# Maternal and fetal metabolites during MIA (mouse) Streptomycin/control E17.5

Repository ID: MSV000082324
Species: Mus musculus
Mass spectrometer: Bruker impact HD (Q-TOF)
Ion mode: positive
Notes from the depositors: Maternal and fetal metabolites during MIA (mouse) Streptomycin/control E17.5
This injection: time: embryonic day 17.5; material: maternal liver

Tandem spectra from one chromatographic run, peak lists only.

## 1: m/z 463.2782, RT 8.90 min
85.098:15 86.106:7 121.066:6 165.091:5 172.069:5 176.907:5 188.998:5 199.127:5 233.001:5 263.016:6 270.147:5 282.872:5 311.209:6 321.900:6 331.957:7 341.076:5 341.109:7 361.979:6 389.213:6 460.281:11 460.774:8 463.282:100

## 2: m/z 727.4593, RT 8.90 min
85.029:3 120.082:3 123.041:4 141.066:3 228.118:3 241.199:3 253.804:3 282.018:3 296.208:3 362.923:3 383.396:3 435.387:3 511.705:3 562.985:4 569.014:3 591.251:3 622.798:3 641.360:5 676.251:3 706.162:4 725.764:3 727.457:100

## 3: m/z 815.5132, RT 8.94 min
104.057:2 133.090:3 175.102:2 178.976:1 195.153:1 228.858:1 269.176:1 270.281:2 275.862:1 283.183:2 288.161:1 292.235:1 325.148:1 339.859:1 463.288:2 615.483:1 654.058:2 663.350:2 678.816:1 704.708:2 811.571:3 815.515:100

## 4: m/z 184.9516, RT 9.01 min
76.952:13 93.017:18 112.033:26 116.972:20 117.980:49 124.909:9 131.023:15 135.966:9 136.930:8 136.981:14 146.969:21 147.048:17 152.971:9 158.998:15 161.972:37 163.971:9 166.984:33 167.022:25 169.075:9 173.970:10 179.978:16 184.951:100

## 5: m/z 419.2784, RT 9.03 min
117.054:3 194.923:3 195.019:3 211.018:3 218.829:3 221.833:3 258.949:4 264.113:3 269.953:4 284.930:4 299.050:4 312.144:5 315.007:4 318.960:3 322.957:4 328.173:5 328.898:4 328.940:4 379.449:4 417.227:5 417.745:3 419.277:100

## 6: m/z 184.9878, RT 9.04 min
96.983:48 100.967:32 112.991:30 116.971:30 117.977:100 118.964:60 125.020:26 127.039:29 140.994:70 143.964:64 143.986:22 153.966:20 156.033:29 161.972:60 162.996:38 166.984:23 167.140:26 168.977:29 169.109:31 179.980:79 181.972:47 182.976:29

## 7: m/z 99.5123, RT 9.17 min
88.004:34 89.952:28 96.007:30 97.014:100 98.009:14

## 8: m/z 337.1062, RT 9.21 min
84.959:9 117.997:9 149.028:9 187.099:14 192.890:11 192.956:12 196.952:17 201.051:14 202.873:10 214.923:11 249.198:9 257.017:10 264.878:8 264.960:17 266.942:20 268.889:9 273.134:9 277.923:9 291.178:14 298.942:12 335.192:9 337.105:100

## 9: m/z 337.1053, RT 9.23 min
153.164:8 155.146:8 169.124:10 211.049:10 215.865:14 218.896:10 220.912:9 233.913:8 236.912:8 240.875:8 245.041:11 246.927:12 248.934:8 252.930:12 264.955:8 276.930:12 299.177:12 311.842:8 317.102:9 335.169:11 335.306:10 337.104:100

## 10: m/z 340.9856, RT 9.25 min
123.894:12 131.004:15 156.882:11 159.004:14 160.920:14 168.095:12 182.906:15 218.923:18 232.940:12 236.940:24 248.936:33 256.941:25 266.949:100 267.946:22 274.953:16 284.968:15 290.959:14 294.952:13 296.003:18 322.979:64 323.979:16 329.754:12

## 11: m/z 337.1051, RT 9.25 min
139.036:13 150.995:8 165.053:9 166.974:5 175.910:7 209.059:7 209.127:6 215.041:11 218.924:7 219.843:6 220.938:6 227.043:8 263.017:10 266.962:6 266.982:8 276.937:5 281.028:6 281.888:9 281.928:8 314.872:5 334.938:5 337.103:100

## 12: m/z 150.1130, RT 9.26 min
110.069:5 110.973:7 119.023:10 131.000:5 146.982:8 150.115:100

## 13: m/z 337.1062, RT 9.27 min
139.035:62 153.103:90 157.119:77 162.968:49 164.123:51 167.024:64 186.981:62 192.868:67 195.010:54 197.955:64 219.936:67 226.848:51 230.977:85 244.935:62 263.007:62 266.946:82 267.055:100 276.934:54 292.963:72 315.161:69 320.976:72 335.308:56

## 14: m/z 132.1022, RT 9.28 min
79.001:17 86.095:36 106.013:9 109.020:22 112.032:32 122.019:9 122.892:6 132.104:100

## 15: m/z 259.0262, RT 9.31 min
98.974:10 111.115:12 130.999:33 149.011:48 166.984:8 167.028:19 184.990:33 194.942:12 203.001:27 204.996:18 211.136:10 216.183:13 222.968:15 223.017:13 223.051:71 225.054:8 227.077:11 237.132:8 242.999:9 252.914:15 257.185:9 259.025:100

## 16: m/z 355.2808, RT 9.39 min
97.098:14 115.036:8 129.070:8 131.003:6 196.879:7 204.885:5 208.863:8 210.884:6 221.177:11 237.186:6 243.097:8 263.048:12 268.818:5 308.940:6 331.246:7 331.308:17 333.788:8 334.990:8 349.321:6 353.292:9 353.346:6 355.282:100

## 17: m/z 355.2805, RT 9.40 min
81.072:6 131.089:6 147.089:12 149.007:7 172.095:6 193.933:7 206.084:7 207.068:7 220.962:7 226.984:7 246.910:7 258.958:6 277.222:7 286.795:7 288.233:7 293.007:9 313.910:6 329.408:7 331.300:36 337.172:6 350.856:9 355.285:100

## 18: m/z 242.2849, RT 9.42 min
105.062:12 127.057:12 134.058:5 145.009:12 152.975:9 175.948:5 185.934:9 190.041:10 196.903:4 198.008:10 201.978:6 208.975:10 218.164:12 236.986:7 242.282:100

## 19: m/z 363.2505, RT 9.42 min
85.951:8 116.968:9 130.022:8 141.968:9 176.888:7 201.156:7 203.062:10 212.941:6 222.888:6 223.951:7 227.167:13 259.921:9 274.953:9 279.158:8 291.227:6 295.158:7 298.951:7 305.235:6 325.914:11 327.895:13 361.233:6 363.250:100

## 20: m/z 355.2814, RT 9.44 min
95.014:5 97.053:5 117.071:7 162.905:6 241.157:5 246.986:5 253.948:5 261.081:8 294.863:4 309.154:8 313.308:11 314.957:6 331.303:12 331.751:6 335.380:5 338.869:5 343.147:5 349.309:7 349.371:5 350.667:6 353.278:7 355.281:100

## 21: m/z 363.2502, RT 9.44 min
149.030:11 154.044:7 167.024:11 174.962:9 221.080:8 222.881:4 223.107:5 242.011:5 253.012:8 266.157:5 277.149:6 301.217:5 304.244:4 306.895:7 314.873:6 319.003:5 325.387:8 329.247:11 330.950:8 334.210:5 361.156:8 363.249:100

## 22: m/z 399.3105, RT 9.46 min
118.918:5 137.131:6 156.900:6 163.851:9 183.013:6 186.898:5 199.973:6 208.926:5 210.928:8 218.933:7 282.973:11 290.927:5 293.055:5 298.959:7 305.006:6 311.813:6 330.938:5 333.762:5 335.820:5 376.001:6 387.653:5 399.306:100

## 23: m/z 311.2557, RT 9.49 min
76.038:29 80.945:6 89.057:6 97.066:5 157.104:9 165.070:8 168.981:5 175.128:8 190.936:7 200.901:7 237.024:7 239.030:6 251.041:8 270.030:8 275.047:6 275.761:7 286.892:6 286.913:7 303.936:8 309.127:7 309.240:9 311.254:100

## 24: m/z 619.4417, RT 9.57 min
184.074:9 204.974:6 224.984:4 241.940:7 246.931:6 267.953:5 270.989:6 274.932:5 275.926:4 331.952:6 351.960:9 413.977:6 425.783:5 426.120:4 455.979:10 458.973:5 512.622:5 515.779:6 540.003:14 558.011:6 563.545:5 619.440:100

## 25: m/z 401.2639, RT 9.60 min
109.028:3 116.976:5 189.954:4 221.149:3 232.917:4 238.915:3 264.888:3 265.115:4 270.953:3 324.830:4 337.231:4 340.866:3 357.762:4 358.191:5 367.201:5 377.194:3 381.029:9 388.026:7 393.955:4 399.307:100 399.395:4 401.264:23

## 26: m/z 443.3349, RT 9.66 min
108.045:5 117.091:3 184.890:3 218.851:4 226.902:3 234.829:4 242.838:5 246.923:3 262.933:3 282.836:3 286.176:3 291.893:3 313.862:3 318.855:4 333.873:3 348.862:13 355.238:3 356.897:3 364.815:3 419.056:5 440.988:5 443.333:100

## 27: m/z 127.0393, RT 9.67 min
84.082:5 84.937:5 84.960:7 92.026:6 116.972:14 117.961:5 118.909:4 127.039:100

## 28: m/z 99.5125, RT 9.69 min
87.006:20 87.999:15 96.012:16 96.891:7 97.010:100

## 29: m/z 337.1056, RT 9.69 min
81.068:7 112.994:6 142.975:12 149.014:8 165.023:9 167.997:8 170.920:7 185.010:7 191.017:8 195.032:12 196.023:8 211.017:10 213.019:8 231.027:7 231.086:7 266.126:7 272.957:13 279.097:16 316.882:7 335.150:8 335.255:13 337.103:100

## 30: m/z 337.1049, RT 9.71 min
111.065:10 140.983:10 153.024:8 174.991:8 180.919:8 185.011:12 189.005:9 192.896:10 198.920:8 204.984:8 222.988:8 227.062:8 256.890:10 265.070:8 266.081:10 268.927:10 270.883:9 272.963:12 312.902:9 335.150:17 335.260:13 337.105:100

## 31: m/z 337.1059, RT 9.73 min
117.966:10 140.986:10 153.128:11 166.992:10 178.934:11 179.116:10 189.007:13 189.878:10 201.010:19 216.944:13 219.041:10 220.910:14 226.018:13 253.082:10 262.959:11 265.260:10 276.936:11 283.087:10 309.951:10 326.006:10 335.152:15 337.104:100

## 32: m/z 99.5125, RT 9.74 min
78.987:47 88.003:97 88.023:42 88.995:38 97.010:100 98.008:34

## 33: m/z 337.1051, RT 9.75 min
118.980:8 125.030:16 130.999:8 143.001:22 144.995:7 149.011:7 163.994:9 166.877:7 174.987:9 177.024:7 213.017:9 218.944:10 223.026:8 223.063:8 224.983:8 225.046:8 226.045:7 239.055:8 335.154:16 335.195:11 335.245:12 337.108:100

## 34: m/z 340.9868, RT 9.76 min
140.902:15 149.013:15 156.892:13 164.081:21 174.901:16 182.905:24 185.904:17 200.917:22 206.933:17 216.948:15 218.931:37 236.939:30 244.941:19 248.942:32 250.959:31 262.953:15 266.948:100 271.026:17 274.953:48 285.954:14 322.973:70 324.124:18

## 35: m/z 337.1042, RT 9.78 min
140.984:14 154.998:10 155.985:7 174.920:7 174.987:8 185.029:7 189.002:16 205.021:7 205.126:11 211.060:7 215.057:10 226.091:7 231.036:11 239.063:9 264.958:9 265.052:8 266.953:7 280.984:7 303.235:8 335.153:25 335.189:8 337.105:100

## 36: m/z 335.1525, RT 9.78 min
151.105:44 163.977:34 170.971:36 173.016:33 174.992:100 182.991:41 184.887:36 184.991:34 191.008:47 191.035:37 200.009:34 203.022:80 204.985:37 208.973:34 210.103:56 211.083:43 220.036:44 239.041:46 239.069:34 267.896:36 333.234:66 333.280:44

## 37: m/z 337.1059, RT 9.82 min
81.067:6 149.078:7 150.979:8 167.025:6 187.028:8 194.998:7 200.914:12 204.051:6 210.951:7 218.929:13 236.049:6 236.927:6 237.045:6 248.902:7 276.943:10 279.864:7 287.982:6 303.944:10 313.865:6 331.306:7 335.152:8 337.104:100

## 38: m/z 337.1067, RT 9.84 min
142.911:10 148.973:8 149.008:8 157.085:9 165.031:8 170.908:12 175.901:8 181.016:8 224.940:10 238.904:9 239.057:8 247.067:9 250.909:8 256.891:8 290.871:9 291.107:12 294.917:9 315.941:13 319.285:10 335.152:12 335.223:10 337.105:100

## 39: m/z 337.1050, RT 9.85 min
103.948:7 115.037:7 128.984:7 156.002:8 176.915:8 187.013:9 191.003:7 205.165:7 220.946:7 232.976:10 236.940:8 238.882:7 244.917:8 261.172:7 264.925:9 266.949:9 280.088:7 290.965:7 294.909:14 300.915:8 312.224:7 337.105:100

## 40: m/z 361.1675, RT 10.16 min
117.958:12 142.979:14 150.994:13 152.983:13 154.997:16 166.999:11 167.991:11 169.006:12 185.016:19 189.008:12 191.038:16 196.984:26 205.057:13 213.017:16 217.047:13 223.029:14 225.048:17 229.036:16 241.046:17 259.101:14 315.893:13 361.169:100

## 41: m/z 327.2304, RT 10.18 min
77.005:42 92.129:39 115.963:27 116.971:29 184.906:39 193.120:29 202.169:30 218.925:32 234.895:36 243.890:36 252.913:29 261.912:49 276.124:29 278.842:47 279.905:34 281.900:55 286.902:32 291.304:29 302.919:40 303.291:39 303.911:32 325.274:100

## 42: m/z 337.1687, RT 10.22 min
131.001:6 143.003:6 154.999:11 157.014:7 166.988:5 170.992:5 171.032:8 174.992:10 181.054:9 185.008:11 185.050:5 187.006:10 189.007:17 191.005:6 193.032:7 197.063:7 199.003:6 207.135:6 227.068:5 239.058:9 335.157:13 337.169:100

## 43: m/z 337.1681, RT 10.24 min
131.002:10 140.987:11 143.002:12 148.992:6 153.018:10 157.002:6 174.989:6 179.037:6 185.020:7 189.007:28 191.009:12 191.043:6 203.022:7 203.041:6 205.003:7 209.008:12 211.002:6 225.024:6 225.046:15 261.091:7 294.901:7 337.167:100

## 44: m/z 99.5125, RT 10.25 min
79.001:41 79.016:38 88.005:95 88.999:41 97.009:100

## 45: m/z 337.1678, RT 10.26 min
132.996:12 140.985:11 146.995:7 152.995:8 153.025:7 159.010:7 160.916:8 184.985:9 188.984:8 189.007:14 199.003:8 203.021:9 213.020:12 223.099:9 225.000:8 243.053:7 252.056:7 264.893:9 294.902:10 333.132:7 335.144:9 337.168:100

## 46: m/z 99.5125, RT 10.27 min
74.937:22 88.005:34 88.018:26 89.004:42 97.009:100 97.995:25

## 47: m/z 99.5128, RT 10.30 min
74.936:15 83.997:25 87.002:15 88.007:25 88.023:23 89.002:21 97.007:100

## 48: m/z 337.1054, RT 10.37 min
135.115:7 146.995:14 185.022:8 203.000:5 245.134:6 245.893:11 246.927:8 261.008:13 262.977:7 277.232:9 277.930:10 281.016:7 284.902:6 298.906:9 310.793:8 313.865:8 325.176:13 335.225:17 337.107:100

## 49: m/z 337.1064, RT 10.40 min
137.048:6 142.123:7 179.044:6 180.919:5 213.879:7 228.888:5 233.155:4 238.898:6 242.912:6 250.874:4 256.821:6 258.106:5 266.939:5 272.899:4 294.843:6 294.889:12 295.914:10 296.909:4 312.917:6 335.127:12 335.300:7 337.103:100

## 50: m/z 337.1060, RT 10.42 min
95.087:8 149.025:6 153.994:5 169.868:8 213.896:7 218.868:5 218.893:5 220.889:7 222.902:5 234.887:5 272.848:5 272.880:6 290.858:5 292.295:10 294.909:16 296.904:9 297.100:5 306.840:6 313.864:5 319.286:7 326.935:7 337.103:100

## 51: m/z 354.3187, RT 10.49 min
75.026:8 77.004:18 91.053:9 95.016:7 96.902:11 110.962:8 111.120:8 113.132:7 115.037:15 131.084:9 147.079:7 165.094:8 190.007:7 243.183:8 288.924:8 292.271:10 331.299:29 331.925:7 332.299:24 349.317:10 352.035:7 354.321:100

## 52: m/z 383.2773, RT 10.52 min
111.076:9 116.970:8 151.005:6 155.976:7 162.055:10 162.912:9 229.145:6 230.978:9 236.844:9 254.941:6 264.863:11 277.249:7 321.952:9 323.257:7 341.084:7 345.153:8 353.815:10 361.772:8 363.769:6 375.181:13 379.829:10 383.276:100

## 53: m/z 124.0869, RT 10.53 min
116.973:31 124.085:100

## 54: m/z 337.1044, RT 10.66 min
117.958:5 131.090:6 173.027:6 175.013:9 196.901:5 210.889:5 214.070:5 222.860:5 249.891:7 256.826:5 266.905:6 282.826:8 305.731:6 311.125:5 312.744:6 313.212:5 330.806:9 331.223:10 335.126:6 335.184:7 335.223:6 337.102:100

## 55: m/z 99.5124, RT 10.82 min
74.937:21 88.001:25 92.943:25 97.010:100

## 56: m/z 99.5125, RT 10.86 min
79.017:30 88.005:76 89.007:43 97.010:100 98.009:23

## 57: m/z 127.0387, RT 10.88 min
103.956:16 116.970:13 127.039:100

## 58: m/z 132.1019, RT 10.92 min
86.095:100 98.008:21 101.014:27 111.021:35 120.027:76 121.024:15 121.970:16 132.100:87

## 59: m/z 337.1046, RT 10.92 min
80.948:6 96.939:8 99.043:10 134.999:11 211.926:9 214.988:10 216.931:8 218.915:7 219.004:8 230.929:7 241.871:9 258.916:13 276.932:8 278.869:12 286.898:11 294.901:6 311.913:9 312.894:14 317.204:12 319.288:8 335.223:8 337.102:100

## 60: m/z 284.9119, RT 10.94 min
116.970:57 140.149:28 143.108:39 176.943:36 192.875:81 210.883:35 218.811:26 226.894:30 228.926:35 230.869:34 230.889:32 235.917:38 240.846:42 248.251:26 251.912:31 261.251:27 261.887:72 279.905:100 283.108:31 283.148:54 283.187:30 283.282:72
